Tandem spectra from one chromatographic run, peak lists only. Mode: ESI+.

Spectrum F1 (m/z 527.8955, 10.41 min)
111.1035/36 120.9959/47 123.1163/26 140.1537/37 189.0935/49 226.9519/95 243.9487/31 266.0719/31 277.1541/30 286.3010/34 314.1744/37 337.2080/36 338.1839/42 364.2379/30 387.2952/30 399.2024/33 425.1310/28 431.3048/30 432.9131/30 459.3730/29 482.1876/39 524.5442/29 525.2737/34 525.3460/30 525.4420/42 526.2994/42 526.3588/46 527.8903/100

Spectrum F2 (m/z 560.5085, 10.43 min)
158.9587/100 163.1537/48 226.9524/52 226.9823/65 244.8848/42 258.2197/52 281.1453/48 285.2925/54 294.9200/54 298.9127/44 311.0589/59 331.8931/46 337.1600/86 352.0506/44 358.1938/43 372.2456/43 379.1385/43 382.1653/53 389.1962/61 449.2867/78 450.2928/42 467.7710/41 501.3976/56 501.4673/80 557.4135/44 557.4842/58 558.4866/61 560.5080/76

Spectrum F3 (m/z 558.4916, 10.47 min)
158.9652/21 177.0572/8 216.9204/18 250.1128/8 253.2745/9 283.1056/8 283.2592/10 283.3198/8 284.2848/9 289.1310/8 291.1909/8 311.2973/24 312.2934/15 357.2411/9 387.3237/9 395.4749/9 420.9004/8 428.4050/9 459.8070/9 487.4990/9 499.3668/9 501.4838/8 540.4923/7 555.3155/8 555.5499/9 556.2533/8 556.4597/8 558.4861/100

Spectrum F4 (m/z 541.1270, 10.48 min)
112.1246/30 123.1183/28 129.9845/25 136.0074/29 145.0220/32 189.1643/25 207.1026/29 224.0635/25 253.0751/26 254.1045/25 256.2627/74 284.2950/52 284.3351/32 285.2951/38 300.0650/28 302.7480/26 311.2951/44 312.2990/46 321.1395/27 321.1680/23 362.8455/23 474.2272/28 491.8828/27 496.3703/28 513.7216/23 523.3459/27 539.2953/28 541.1219/100

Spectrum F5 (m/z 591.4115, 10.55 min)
111.1223/22 135.1136/20 158.9712/22 207.0942/22 226.9569/25 245.1272/19 249.1419/19 264.7981/22 283.2649/100 284.2661/21 285.2012/21 303.2710/20 307.1488/26 319.1788/22 321.1825/20 332.2296/20 337.9165/21 338.2603/29 338.3414/67 368.0853/22 388.8620/21 488.4088/22 504.3209/23 509.1115/23 522.5912/20 587.7606/26 588.3973/25 589.4398/27

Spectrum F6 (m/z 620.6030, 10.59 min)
104.1061/6 133.0869/6 157.1058/6 181.0791/6 226.9475/7 262.2541/5 264.2743/6 309.2721/5 311.2913/33 311.3568/8 312.3090/5 319.2324/5 326.0596/6 336.3232/42 337.3280/19 340.2719/5 340.3651/8 349.2643/6 354.3491/6 371.0604/5 415.4347/6 551.2882/7 606.6183/8 617.3802/6 617.4197/5 617.4766/6 618.5718/8 620.5980/100

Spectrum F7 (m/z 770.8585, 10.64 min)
111.1141/14 158.9608/18 164.0097/16 169.9762/16 184.0725/42 209.7650/15 218.1580/14 226.9507/100 242.9278/15 256.2656/14 294.9384/37 311.2377/13 329.2893/16 359.1466/13 362.9240/73 378.2830/16 389.3039/14 430.9086/50 447.3419/14 459.1643/16 498.9071/21 566.8837/19 692.9504/14 702.8812/14 703.4793/14 709.4669/14 755.5677/16 767.6400/15

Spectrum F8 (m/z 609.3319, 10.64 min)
135.0075/14 158.9712/18 165.1720/18 184.0703/17 189.1592/18 193.1963/16 198.1373/14 200.9485/15 221.1174/14 233.1516/14 251.1051/15 251.1335/18 257.1196/15 283.2635/100 284.3026/22 325.3204/15 352.2819/19 366.9127/16 409.3160/14 411.3242/18 437.1946/16 463.3291/16 515.3108/16 522.4102/16 570.3643/15 607.3997/16 607.4611/19 609.3275/82

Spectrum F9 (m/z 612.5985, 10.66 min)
63.0554/8 130.8524/14 158.9586/18 159.1216/7 162.0225/7 222.1537/11 246.2405/8 248.1637/9 277.1243/11 283.2614/33 284.2715/9 284.2867/14 285.2654/9 311.2341/8 312.3223/7 324.3273/7 328.1065/8 330.3295/7 338.3462/7 354.3283/7 366.3439/8 397.9279/7 574.5518/7 609.6066/7 610.2698/8 610.3338/15 610.4909/11 612.5925/100

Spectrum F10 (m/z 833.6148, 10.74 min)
175.1520/21 197.0721/20 226.9517/69 235.1587/21 294.9370/41 322.1819/30 349.2089/22 362.9239/100 389.3452/25 393.2482/21 410.1091/19 430.9155/91 444.3127/21 449.3762/21 498.9120/31 502.4208/26 566.9210/23 605.4105/21 619.5473/26 620.5075/23 656.0868/21 709.5782/21 713.5734/21 746.5033/20 766.5583/34 789.7103/21 830.5563/40 831.5753/32

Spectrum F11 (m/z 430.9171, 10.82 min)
90.9725/33 132.9884/19 158.9647/100 159.9684/36 160.1118/18 184.0407/15 184.8836/12 197.0806/16 205.0475/13 226.9536/63 227.0663/9 236.0824/19 253.1170/13 309.2795/8 317.2104/17 329.2210/12 361.2683/12 373.1096/6 386.9786/14 393.6547/7 429.2810/20 429.3454/11

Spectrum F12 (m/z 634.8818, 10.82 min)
48.0633/8 126.9304/8 136.0565/9 150.0643/11 158.9619/17 159.0290/11 187.0888/7 226.9506/100 227.9513/16 277.1345/8 294.2305/9 302.8216/8 337.1536/8 357.3587/8 362.9278/16 364.0941/7 392.2078/8 405.1940/9 430.3887/8 451.8040/9 489.3950/7 495.2336/8 498.8919/8 631.4711/8 631.5715/8 632.4411/7 632.5124/9 632.5812/10

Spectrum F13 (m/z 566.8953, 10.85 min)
88.0353/12 95.0987/11 100.9305/10 123.0458/12 158.9622/66 163.0242/10 165.0596/11 165.1209/10 175.0178/11 226.9134/12 226.9502/100 241.1919/10 267.2706/9 283.2622/16 284.2943/52 285.2968/15 295.0361/10 311.2986/32 312.3261/23 330.3442/10 339.2530/11 362.9411/11 430.9128/13 471.3180/10 504.3442/10 519.3145/10 564.3815/11 564.6407/12

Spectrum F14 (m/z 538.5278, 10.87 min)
95.0894/15 123.0416/15 135.0077/20 167.1412/22 226.9526/15 252.2646/34 256.2565/16 259.1716/17 264.2693/100 265.2704/39 266.2769/17 267.1181/21 267.1766/16 282.2755/20 282.3141/15 283.2670/17 284.2971/22 287.0054/15 294.1796/17 309.1329/15 310.2810/19 311.7964/18 312.3023/19 330.3410/18 348.8935/21 505.3191/20 531.2308/19 535.8336/17

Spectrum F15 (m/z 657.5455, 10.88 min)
203.0589/49 280.2892/47 327.2790/57 352.8987/42 364.2196/43 364.3032/44 373.8634/43 385.2007/48 395.3222/46 401.1727/42 407.3312/51 458.4067/48 487.3527/48 488.8412/42 501.4823/90 518.4924/94 519.5056/58 520.5052/44 533.5117/43 543.4485/54 624.5236/45 640.5557/43 654.5526/66 654.5908/43 655.4735/100 655.5513/82 655.5955/76 657.5369/59

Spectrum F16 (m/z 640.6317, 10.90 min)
158.9764/13 230.9762/15 233.1517/15 283.2771/12 284.2655/11 302.1056/12 311.2945/11 312.3306/24 313.3574/11 349.3020/11 354.2261/14 356.3502/40 357.3561/13 358.3294/11 371.1529/12 381.2096/13 447.8977/18 463.2780/13 485.1188/15 489.0167/11 503.3845/11 601.7606/16 606.4096/12 628.6005/15 637.4739/14 638.5985/16 638.6151/17 640.6263/100

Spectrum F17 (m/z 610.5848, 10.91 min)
125.1037/36 135.0030/38 226.9535/36 237.1410/45 254.2511/36 265.1322/37 266.9879/38 268.9642/33 270.9741/68 283.2610/89 284.2647/100 285.2993/36 292.1565/46 305.1311/35 311.2907/53 313.3539/33 336.9236/39 341.3052/37 377.1623/38 409.3364/37 420.8609/40 431.9168/37 519.4371/34 579.5200/35 608.4145/52 608.5224/49 608.5906/51 610.5823/52

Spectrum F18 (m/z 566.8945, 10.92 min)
55.0378/11 123.0853/10 134.0246/8 158.9626/35 163.0671/10 168.8757/10 191.2464/8 226.9499/100 226.9823/10 227.9629/12 258.0738/8 283.2599/23 284.2649/9 284.2951/59 285.2920/18 294.9310/8 294.9571/9 302.2951/10 311.2918/42 311.3636/10 312.2999/8 312.3258/23 363.9681/9 470.5187/8 504.3344/8 547.3441/8 565.2922/8 565.3622/12

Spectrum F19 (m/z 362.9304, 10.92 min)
158.9628/100 161.1627/24 191.0704/33 219.0311/37 219.1341/37 220.0566/25 226.9460/21 231.0634/32 235.1234/17 250.2388/58 251.0827/26 268.3019/41 300.8962/42 303.1498/33 305.0992/22 305.1721/39 308.8104/36 346.1746/35 361.2223/36 361.2525/14

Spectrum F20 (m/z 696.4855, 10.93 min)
164.1508/14 186.1293/11 216.9226/15 218.9221/12 226.9495/22 239.2279/15 250.2262/12 311.2934/12 347.3339/16 363.3460/13 371.2939/14 419.2009/13 421.2926/14 423.1890/15 424.4092/12 429.3280/13 526.2715/14 540.4835/15 542.5756/12 545.5056/15 560.5010/100 560.5696/14 561.5004/21 561.6002/16 562.4489/14 693.5038/21 694.5262/19 694.5891/27

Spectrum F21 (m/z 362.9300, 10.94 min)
90.9783/28 123.0986/22 124.0073/17 141.1561/23 158.0145/24 158.9664/100 159.1216/7 160.9659/19 161.0795/21 205.0928/29 226.9502/35 227.9510/22 244.8721/14 251.1333/20 275.1510/16 293.2007/25 305.2141/27 306.2365/18 307.2188/20 320.2851/19 347.1784/13 347.2526/16 360.2441/23 361.1917/76 361.2234/22 361.2759/53 361.3034/25 361.3661/16

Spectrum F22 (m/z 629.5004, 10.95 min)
128.1116/24 181.0764/20 200.9552/21 218.9171/20 221.1084/26 226.9191/19 226.9478/39 237.1131/23 253.1071/23 277.1407/19 297.2812/19 312.2946/22 317.2454/19 319.2572/22 350.3059/24 357.1552/20 362.9218/19 418.4319/19 430.9123/27 440.3356/23 487.2934/19 545.4382/22 560.4989/100 561.5075/31 626.5197/19 626.6114/26 627.4518/28 627.6020/35

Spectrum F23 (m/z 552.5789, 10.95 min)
90.9780/26 104.0676/24 111.0071/33 119.0891/31 139.1453/26 157.0958/25 158.9624/50 169.0827/40 189.0825/32 226.9490/27 249.1955/32 268.3021/100 269.2967/72 276.9322/35 286.3083/46 287.3043/33 288.1650/28 296.3286/24 299.3114/29 311.2924/44 312.3051/24 364.1960/34 393.2518/29 516.9417/26 538.5112/26 550.3855/35 550.6341/25 552.5721/83

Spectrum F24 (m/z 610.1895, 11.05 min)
147.0702/24 149.0526/25 167.0561/23 200.8595/21 201.9547/21 221.0997/22 226.9485/48 239.1012/35 241.0980/26 259.2161/32 269.2088/24 283.2652/30 285.0034/21 286.0084/24 299.0646/25 299.9210/21 311.2930/29 313.9596/22 322.1001/21 326.9619/23 355.0703/100 356.0706/27 382.2858/21 400.9791/37 415.0292/30 416.0423/21 417.0434/23 607.4578/25

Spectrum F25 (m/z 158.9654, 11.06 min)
54.5903/5 120.0832/51 145.0775/100 147.2174/29

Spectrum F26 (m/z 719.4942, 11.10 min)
116.9286/37 158.9637/41 164.0059/39 193.8023/41 226.9510/78 243.9407/96 270.9773/39 299.2877/36 308.9018/41 321.1582/38 325.2723/95 339.2842/36 340.2869/46 362.9350/58 378.2737/37 392.2905/38 398.8730/37 401.9416/46 420.1144/38 474.4192/49 583.8914/55 598.5057/42 610.4471/53 615.5538/38 648.5587/100 656.5813/42 716.5114/56 716.5513/37

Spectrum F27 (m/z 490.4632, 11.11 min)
90.9761/20 158.9637/16 162.9502/15 216.9197/16 218.9133/26 226.9517/17 226.9815/12 231.9289/15 253.1259/18 274.1685/20 288.1547/11 305.1548/14 314.9890/17 335.2200/19 337.3391/25 343.2499/13 351.2294/12 353.2564/14 381.2864/12 407.4985/18 429.3816/11 447.2571/10 471.4078/13 483.4282/11 486.0951/13 488.3693/9 488.4660/13 490.4604/100

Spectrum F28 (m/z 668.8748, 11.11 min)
158.9601/18 226.9489/32 234.1180/20 279.1606/15 357.3015/18 362.9290/29 362.9632/15 363.3384/17 414.2717/15 430.9080/16 498.9156/33 524.4616/17 532.9175/20 566.8016/16 566.8893/16 584.8662/18 598.5139/17 599.5267/26 634.3970/19 635.4094/18 636.3975/18 640.4782/15 665.4632/35 666.4068/15 666.5367/16 666.6371/100 666.7098/16 667.3193/34

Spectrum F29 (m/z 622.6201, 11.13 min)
148.0798/11 158.9652/13 186.8789/14 216.9237/13 218.9161/11 226.9481/13 227.9537/12 238.2596/16 283.2060/14 298.9162/12 302.3052/14 311.2915/32 312.3023/16 338.2784/14 338.3399/66 340.3594/16 356.3432/11 440.7148/11 477.3466/11 485.3890/11 490.4533/15 501.4482/10 519.4673/13 619.3478/10 619.5881/30 620.4427/16 620.5929/19 622.6127/100

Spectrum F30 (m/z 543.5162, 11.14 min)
134.0314/17 135.0003/25 158.9633/36 216.9196/22 226.9490/20 243.9918/27 249.2140/17 256.2655/51 257.2626/17 276.2669/19 278.1743/24 283.2830/18 285.2997/18 296.2563/17 312.2941/19 320.1387/19 343.1797/22 366.9001/21 463.1055/17 517.0856/22 540.4323/18 540.5342/27 540.8624/26 541.4972/28 541.5383/29 541.8342/20 541.9083/20 543.5112/100

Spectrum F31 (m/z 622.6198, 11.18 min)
158.9585/6 198.8265/8 216.9207/26 226.9485/14 311.2928/32 312.2946/12 313.3506/7 325.2735/8 338.3417/32 339.2380/7 339.3376/12 340.3819/10 343.3386/6 356.3568/11 363.9190/8 366.3742/6 367.3152/7 437.4106/7 459.2066/7 560.4888/8 570.6442/6 592.5882/6 619.4248/13 619.5856/7 620.4382/7 620.5208/7 620.5998/10 622.6143/100

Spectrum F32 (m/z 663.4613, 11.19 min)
158.9649/11 183.2077/10 226.9527/28 226.9911/12 240.2443/14 265.2614/11 308.9084/9 313.2725/10 335.2567/10 356.3539/10 421.9137/12 439.2008/13 439.9642/10 488.3344/9 495.2656/36 496.2739/23 500.9814/11 502.5274/11 523.4675/10 551.3323/100 552.3308/48 607.3914/39 608.3875/53 609.3989/11 624.8105/11 634.8334/11 659.5704/10 660.3675/13

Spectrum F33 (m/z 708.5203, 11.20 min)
95.0813/5 158.9695/6 226.9527/8 430.4341/6 495.2669/30 496.2684/7 538.5139/6 551.3262/48 552.3318/23 553.3382/7 556.5051/8 557.5157/7 607.3907/89 608.3965/57 608.4729/7 609.3956/10 610.3848/10 610.4230/8 624.2794/6 663.4542/100 663.5769/6 664.4583/46 665.4728/12 666.4632/7 668.5133/6 704.5457/6 705.4712/6 706.6504/6

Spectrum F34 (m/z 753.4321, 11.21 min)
93.0693/4 145.9989/5 158.9688/5 164.0110/4 361.6994/5 401.9854/6 420.8812/4 422.4782/5 478.8309/4 488.8671/5 614.5475/4 685.4353/100 686.4413/40 686.5935/6 687.4427/11 688.4579/4 697.9283/5 709.5819/4 750.4977/6 751.5406/6

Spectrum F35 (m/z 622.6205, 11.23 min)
158.9786/9 200.9495/8 226.9524/8 227.9540/9 284.2919/10 291.0081/12 311.2941/42 312.2960/17 338.3405/52 339.3452/13 341.3025/8 356.3549/8 356.4038/8 360.9012/8 404.1452/8 419.3030/8 430.9329/12 475.0599/11 517.5161/8 572.0941/12 585.3429/11 592.0944/8 619.3529/8 619.4406/9 619.6038/9 619.9180/8 620.5081/8 622.6137/100

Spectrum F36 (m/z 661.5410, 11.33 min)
133.0824/34 255.1842/36 279.2707/32 325.0083/40 327.0122/32 347.2861/35 356.3815/45 366.9080/33 371.2675/55 379.9211/37 382.3713/45 387.1270/34 395.2978/35 419.2910/35 420.2935/40 420.8891/38 422.8786/47 475.4375/45 484.1245/38 502.5188/36 520.5089/68 549.3941/33 551.3439/41 585.5791/33 658.5342/40 659.3654/72 659.5657/56 661.5346/100

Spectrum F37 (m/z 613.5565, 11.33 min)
134.0110/34 158.9664/29 194.1235/24 199.9866/23 207.8938/23 226.9463/22 270.9706/21 273.1292/27 276.2807/22 283.2614/20 284.2586/23 284.2988/54 285.2789/21 285.3226/22 290.2691/28 319.1863/20 324.2235/19 343.2283/32 347.2231/27 355.0723/25 359.2823/22 384.1897/24 432.2141/20 481.2404/27 611.2825/23 611.3987/27 611.4358/21 613.5545/100

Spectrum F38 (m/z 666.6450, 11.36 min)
111.1160/36 158.9622/100 169.0981/36 226.8651/52 274.1718/33 295.9451/35 311.2921/55 312.2909/32 325.0653/34 352.0090/32 362.9238/58 377.9886/35 378.3173/38 382.3623/33 382.3910/36 400.9963/31 409.3034/37 432.9293/33 498.8818/72 526.4678/32 552.3362/32 561.5060/33 587.2208/36 663.4578/48 663.5424/61 663.6035/51 663.6493/30 664.9341/33

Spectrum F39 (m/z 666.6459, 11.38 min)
158.9703/42 203.0240/31 226.9472/100 226.9756/25 232.1437/32 283.2607/40 284.2578/24 293.1354/25 294.9318/46 311.2974/49 313.2894/24 346.0298/26 351.2663/38 357.3486/27 362.9207/24 382.3577/35 385.3982/27 430.9027/54 455.6579/24 509.3802/27 524.4768/26 531.4807/25 544.4918/27 558.8314/27 566.8767/38 663.5688/39 664.6152/28 666.6382/40

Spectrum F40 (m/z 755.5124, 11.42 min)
120.9719/26 158.9887/42 164.0108/24 184.0773/31 226.9480/27 231.1121/24 312.3194/25 367.3208/27 380.1499/22 415.3986/25 502.6838/22 566.8831/28 570.8584/25 574.5139/24 592.5693/29 619.5233/100 620.5305/26 621.5215/51 633.3965/25 686.4420/27 689.5587/33 697.4669/24 712.5536/27 752.5546/41 752.5867/37 753.5845/27 753.6554/23 755.5068/50

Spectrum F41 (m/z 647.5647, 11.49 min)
111.1185/16 226.9503/33 239.1824/13 277.1811/13 319.2154/24 347.1867/15 348.9047/18 363.3017/15 392.2909/14 434.3387/17 449.7400/16 467.8877/12 473.3215/25 476.1978/12 503.3659/14 503.4430/12 505.3892/12 508.6555/14 509.2299/13 541.5215/12 577.3310/15 631.5967/12 636.8313/13 644.6094/18 645.3289/15 645.3693/15 645.5123/15 647.5593/100

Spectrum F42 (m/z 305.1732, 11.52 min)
107.0864/34 161.1306/25 200.0339/16 292.1877/40 305.1740/100

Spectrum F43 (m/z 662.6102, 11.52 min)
158.9591/47 159.1322/47 219.8069/46 226.9484/76 310.2569/53 311.2936/53 321.1732/61 323.0545/55 345.3329/47 346.2613/81 351.2161/47 377.2674/59 381.2609/80 384.3274/59 447.4358/54 487.3370/70 495.2657/55 502.8860/57 522.5254/61 524.8740/50 559.2390/58 560.5049/55 585.4943/51 601.6400/73 619.3064/47 659.3232/54 659.5348/64 662.6055/100

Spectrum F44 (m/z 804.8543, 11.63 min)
159.1113/26 174.8621/24 205.1351/23 226.9501/100 227.9536/22 292.1522/30 294.9294/21 362.9235/52 401.0636/34 425.1958/22 430.8988/42 441.2744/23 465.8788/25 509.8518/21 534.4287/32 589.3476/23 617.5966/22 649.9098/21 702.8525/23 733.4945/28 736.5573/26 738.9560/21 741.4777/24 786.4921/21 788.6243/22 801.5344/23 801.6866/23 802.5364/22

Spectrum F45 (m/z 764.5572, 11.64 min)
158.9630/49 164.0050/48 184.0699/56 212.0898/55 226.9548/87 275.2759/52 287.0009/65 335.2743/61 350.3425/58 352.2325/53 352.9533/61 354.9003/100 391.3129/55 417.3456/48 420.8889/54 422.8841/60 429.2616/48 429.9955/52 434.8884/53 488.8911/65 585.4574/54 624.5260/49 760.5052/52 760.7411/59 760.8454/49 762.5812/99 762.8821/53 764.5577/82

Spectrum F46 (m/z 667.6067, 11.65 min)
90.9723/25 158.9685/40 220.0183/20 226.9494/99 227.9599/19 237.1528/19 242.9213/30 270.9735/24 283.2578/38 294.9394/25 294.9913/23 311.2921/26 312.0063/22 346.9670/19 362.9248/47 362.9570/19 396.2311/20 399.1425/19 430.9112/52 523.4885/20 535.3862/22 536.1366/20 560.8746/19 575.1235/21 641.5006/24 664.4596/21 665.5245/39 667.6067/100

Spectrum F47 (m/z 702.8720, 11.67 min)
90.9780/5 158.9636/17 159.9631/6 212.1538/5 226.9504/100 227.9500/6 294.9359/16 294.9709/6 296.9349/5 325.2663/5 348.4099/4 353.0847/5 362.9254/26 363.9246/9 394.2976/4 396.3421/4 430.9155/12 431.9188/5 548.5455/7 566.8996/4 601.4718/5 670.9074/5 700.5781/4

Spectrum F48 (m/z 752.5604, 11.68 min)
120.9630/32 158.9583/41 164.0090/100 174.9387/37 226.9446/60 242.9307/45 249.8898/42 307.2920/38 325.3201/34 341.9873/38 363.2873/32 366.7397/55 371.2404/35 389.2986/38 415.3171/33 420.9132/39 465.2143/46 472.4234/39 497.3286/37 611.5278/38 614.6107/46 619.5290/96 620.5266/39 624.3580/34 624.8452/33 709.5021/78 711.5126/36 748.8574/34

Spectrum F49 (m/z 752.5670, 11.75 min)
125.1310/50 158.9616/38 159.9687/51 164.0148/57 179.9813/40 226.9481/75 294.9412/40 299.3365/48 318.2072/41 342.8792/42 362.9207/43 414.2330/41 427.2264/44 430.9179/91 437.3164/45 550.9492/42 555.3839/47 598.5118/54 601.1960/40 619.5856/51 620.5344/43 695.5009/44 696.5171/40 697.4608/40 709.5154/57 712.3802/39 749.5160/40 752.5562/100

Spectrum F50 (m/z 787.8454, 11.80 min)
113.9668/18 120.9829/21 122.0968/19 124.1204/17 125.0617/19 164.0060/20 205.0389/21 226.9518/100 242.9249/22 243.9334/17 244.9316/18 281.8462/16 294.9328/20 309.1676/20 319.1404/19 325.0982/19 362.9210/22 377.0078/17 379.9157/34 383.3328/17 430.9118/19 435.2922/21 446.9973/17 534.4488/18 623.5541/21 719.5450/22 720.5455/17 738.6772/21

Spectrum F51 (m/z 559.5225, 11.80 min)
120.0418/22 135.0469/29 158.9651/45 159.9609/24 196.0070/23 216.9203/25 218.9243/39 219.0521/34 226.9532/65 232.1021/34 235.1360/25 254.8985/32 283.2835/30 286.2374/25 305.2114/34 341.1241/37 354.2036/25 357.1410/37 357.2873/27 400.9971/42 471.4174/25 501.3962/31 557.3156/28 557.3749/38 557.4348/31 557.4550/25 557.4922/25 559.5150/100

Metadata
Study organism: Bryozoan and Tunicates
Acquired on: maXis
Preparation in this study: Invertebrate extracts analysed by UPLC-MS/MS on a maXis instrument.
Study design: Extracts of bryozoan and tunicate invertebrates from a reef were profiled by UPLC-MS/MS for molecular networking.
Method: UPLC-MS/MS, maXis
Material: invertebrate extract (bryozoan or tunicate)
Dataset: Moorea Reef Invertebrate Interactions UPLC MS/MS
